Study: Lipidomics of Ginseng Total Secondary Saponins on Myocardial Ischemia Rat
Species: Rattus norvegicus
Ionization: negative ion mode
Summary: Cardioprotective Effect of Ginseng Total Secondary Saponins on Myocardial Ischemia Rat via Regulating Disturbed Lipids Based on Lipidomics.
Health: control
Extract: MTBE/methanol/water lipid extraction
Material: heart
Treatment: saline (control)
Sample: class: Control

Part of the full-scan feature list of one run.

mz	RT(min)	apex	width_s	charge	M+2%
848.615	13.34	3.9e4	6	1	16
822.601	13.34	2.1e4	5	1	-
993.649	13.34	1.9e4	10	1	-
746.570	13.34	1.8e4	6	1	-
655.562	13.34	1.8e4	8	-	-
628.543	13.34	1.7e4	7	1	-
772.585	13.36	3.1e4	6	1	-
677.583	13.36	2.4e4	6	1	-
664.587	13.37	6.1e5	6	1	9
690.603	13.37	3.3e5	6	1	11
618.583	13.37	3.0e4	6	1	11
654.558	13.37	2.2e4	7	-	-
644.598	13.37	1.6e4	7	1	-
1004.725	13.39	9.8e4	6	1	21
703.598	13.39	4.0e4	6	1	-
681.577	13.39	3.2e4	6	1	-
798.601	13.39	2.1e4	6	1	-
729.614	13.39	1.5e4	6	-	-
824.617	13.41	1.6e4	5	1	-
845.673	13.48	1.4e6	6	1	12
913.661	13.48	2.1e5	6	1	15
871.690	13.48	7.2e4	6	1	14
422.837	13.48	5.2e4	6	2	-
981.650	13.48	4.5e4	6	1	18
929.636	13.48	2.5e4	6	1	-
835.645	13.48	1.7e4	6	1	-
837.590	13.48	1.6e4	84	-	-
652.587	13.51	1.4e5	5	1	10
685.542	13.53	2.2e4	6	1	-
678.602	13.55	6.6e5	6	1	8
717.614	13.55	2.8e4	6	1	13
695.593	13.55	2.8e4	5	1	-
704.619	13.55	2.5e4	6	1	-
632.598	13.55	2.5e4	7	1	-
708.613	13.55	2.4e4	5	1	-
668.574	13.55	1.8e4	6	1	32
746.591	13.55	1.6e4	5	1	-
1018.741	13.56	2.0e5	6	1	19
711.557	13.56	6.3e4	6	1	8
1086.729	13.56	3.7e4	6	1	21
827.561	13.56	1.9e4	16	-	-
927.677	13.63	3.1e5	7	1	14
723.502	13.63	6.5e4	40	-	-
995.665	13.63	5.0e4	9	1	18
885.705	13.63	3.6e4	7	1	18
943.652	13.63	3.3e4	7	1	-
914.684	13.63	2.4e4	5	1	-
872.637	13.63	1.6e4	8	1	-
859.689	13.65	1.9e6	7	1	12
429.845	13.65	5.9e4	7	2	-
849.661	13.65	2.6e4	7	1	25
876.681	13.65	2.0e4	7	1	-
429.851	13.65	1.7e4	6	2	-
705.614	13.67	2.6e4	7	1	-
850.632	13.67	2.4e4	6	1	-
646.614	13.67	2.3e4	11	1	-
666.603	13.68	4.1e5	6	1	9
724.505	13.68	2.7e4	39	1	-
620.599	13.68	2.3e4	7	1	-
734.591	13.68	2.1e4	7	1	9
692.618	13.70	8.3e5	7	1	9
856.687	13.70	1.8e4	6	-	-
800.617	13.70	1.8e4	6	1	11
731.630	13.72	3.9e4	8	1	12
682.590	13.72	2.4e4	8	-	-
683.593	13.72	2.2e4	7	1	19
718.635	13.72	1.8e4	6	1	-
709.609	13.74	2.6e4	7	1	-
760.607	13.74	2.4e4	8	1	-
713.473	13.79	7.3e4	21	1	29
873.706	13.83	1.4e5	8	1	13
941.693	13.83	3.4e4	8	1	18
779.598	13.83	2.1e4	7	1	13
680.618	13.86	4.5e5	7	1	9
706.635	13.86	7.3e4	8	1	12
748.607	13.86	3.8e4	7	1	7
740.492	13.86	3.8e4	20	1	9
719.630	13.86	2.8e4	7	1	8
697.609	13.86	2.8e4	7	1	-
670.590	13.86	2.5e4	7	1	34
634.614	13.88	1.5e4	8	1	-
1028.770	13.90	2.9e4	9	1	27
853.576	13.90	1.7e4	18	1	10
826.558	13.92	4.5e4	17	1	27
836.586	13.94	3.7e4	94	-	-
978.754	13.95	3.0e4	7	1	17
1009.749	13.97	2.2e4	8	1	21
887.722	14.05	4.4e4	9	1	15
694.634	14.06	8.1e5	7	1	9
762.623	14.06	3.7e4	7	1	10
684.606	14.06	3.6e4	9	1	30
648.630	14.06	2.3e4	9	1	-
720.651	14.06	2.0e4	9	1	15
793.614	14.06	1.8e4	4	1	18
955.711	14.06	1.7e4	7	1	-
828.649	14.08	2.1e4	9	1	12
711.625	14.08	2.1e4	9	1	11
954.755	14.23	2.5e4	9	1	24
708.651	14.25	5.1e4	8	1	11
715.470	14.25	1.8e4	40	-	-
